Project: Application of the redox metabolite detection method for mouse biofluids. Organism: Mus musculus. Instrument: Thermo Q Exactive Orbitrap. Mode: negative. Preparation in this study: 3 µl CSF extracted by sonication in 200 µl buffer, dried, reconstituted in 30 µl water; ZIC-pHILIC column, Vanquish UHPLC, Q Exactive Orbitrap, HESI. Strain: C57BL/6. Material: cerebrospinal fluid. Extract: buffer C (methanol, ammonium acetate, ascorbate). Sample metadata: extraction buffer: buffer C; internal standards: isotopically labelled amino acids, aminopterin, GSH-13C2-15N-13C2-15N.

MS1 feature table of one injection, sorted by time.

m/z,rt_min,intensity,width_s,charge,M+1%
94.993,16.87,2.6e5,14,-,-
96.977,16.89,6.5e4,18,-,-
93.019,16.92,3.4e4,18,-,-
392.864,16.94,2.7e4,23,-,-
313.931,16.94,2.2e4,12,-,-
296.883,16.97,2.3e4,5,-,-
161.046,17.05,2.8e4,27,-,-
223.134,17.07,2.3e4,6,-,-
93.019,17.12,3.0e4,11,-,-
395.969,17.15,4.7e4,6,-,-
137.967,17.17,2.3e4,17,-,-
314.886,17.20,8.5e4,164,-,-
143.035,17.22,2.2e4,12,-,-
117.019,17.25,1.6e5,112,-,-
105.019,17.30,1.2e5,26,-,-
93.019,17.30,3.6e4,6,-,-
90.971,17.32,2.1e5,27,-,-
328.925,17.35,1.6e5,201,-,-
332.897,17.37,3.1e4,91,-,-
406.903,17.42,9.4e4,103,-,-
147.030,17.47,1.5e5,15,-,-
251.947,17.50,2.2e4,6,-,-
336.868,17.52,3.2e4,55,-,-
93.019,17.52,3.2e4,8,-,-
127.999,17.57,4.6e4,192,-,-
297.153,17.57,3.3e4,6,-,-
114.936,17.57,2.5e4,24,-,-
329.925,17.60,3.2e4,12,-,-
107.934,17.67,2.5e4,12,-,-
111.045,17.67,2.4e4,44,-,-
169.087,17.70,3.9e4,148,-,-
224.083,17.70,2.6e4,8,-,-
156.908,17.72,6.8e4,36,-,-
158.909,17.72,3.0e4,27,-,-
160.910,17.75,2.6e4,23,-,-
151.051,17.75,2.3e4,21,-,-
117.056,17.77,2.8e4,53,-,-
86.025,17.77,2.2e4,68,-,-
96.977,17.80,5.5e4,9,-,-
93.019,17.85,2.9e4,14,-,-
201.113,17.90,2.2e4,59,-,-
163.062,17.93,5.0e4,195,-,-
105.056,17.93,2.2e4,15,-,-
395.969,17.94,4.4e4,3,-,-
354.879,17.95,5.3e4,164,-,-
232.937,17.95,2.5e4,5,-,-
250.948,18.00,1.8e5,176,-,-
185.118,18.00,3.0e4,47,-,-
127.040,18.00,2.3e4,75,-,-
90.971,18.03,1.7e5,36,-,-
174.955,18.03,3.3e4,32,-,-
107.050,18.03,2.5e4,104,-,-
129.019,18.05,1.6e5,101,-,-
239.140,18.05,4.1e4,12,-,-
414.846,18.05,2.3e4,13,-,-
93.019,18.05,2.2e4,6,-,-
114.936,18.05,2.2e4,32,-,-
144.030,18.05,2.2e4,41,-,-
174.017,18.08,2.2e4,29,-,-
220.147,18.10,3.9e4,8,-,-
194.940,18.10,2.4e4,6,-,-
254.919,18.13,1.2e5,184,-,-
332.063,18.15,5.0e4,3,-,-
172.970,18.15,1.3e5,205,-,-
96.977,18.15,5.1e4,8,-,-
168.961,18.18,2.8e4,104,-,-
157.051,18.23,2.4e4,26,-,-
306.986,18.30,5.1e4,4,-,-
416.948,18.30,2.9e4,5,-,-
257.982,18.30,2.7e4,5,-,-
96.009,18.30,2.2e4,51,-,-
155.072,18.33,3.1e4,288,-,-
131.071,18.33,2.3e4,33,-,-
154.960,18.35,1.0e5,193,-,-
364.991,18.35,6.0e4,3,-,-
127.004,18.35,4.0e4,77,-,-
295.886,18.35,3.6e4,3,-,-
297.883,18.35,2.4e4,4,-,-
89.025,18.38,2.6e5,15,-,-
100.986,18.38,2.0e5,15,-,-
294.912,18.38,5.1e4,80,-,-
111.045,18.38,2.8e4,23,-,-
183.103,18.38,2.4e4,124,-,-
93.019,18.40,2.8e4,18,-,-
148.962,18.40,2.2e4,21,-,-
221.182,18.45,2.2e4,9,-,-
194.940,18.48,2.5e4,27,-,-
156.943,18.50,1.6e5,54,-,-
395.969,18.50,4.5e4,3,-,-
176.942,18.53,3.3e4,48,-,-
376.861,18.55,5.3e4,72,-,-
93.019,18.55,2.1e4,9,-,-
76.970,18.60,1.4e5,45,-,-
163.025,18.60,2.2e4,6,-,-
276.901,18.63,3.0e4,24,-,-
112.999,18.65,2.7e4,24,-,-
167.038,18.65,2.4e4,12,-,-
165.997,18.65,2.2e4,77,-,-
294.135,18.68,3.4e4,27,-,-
100.986,18.75,2.4e5,20,-,-
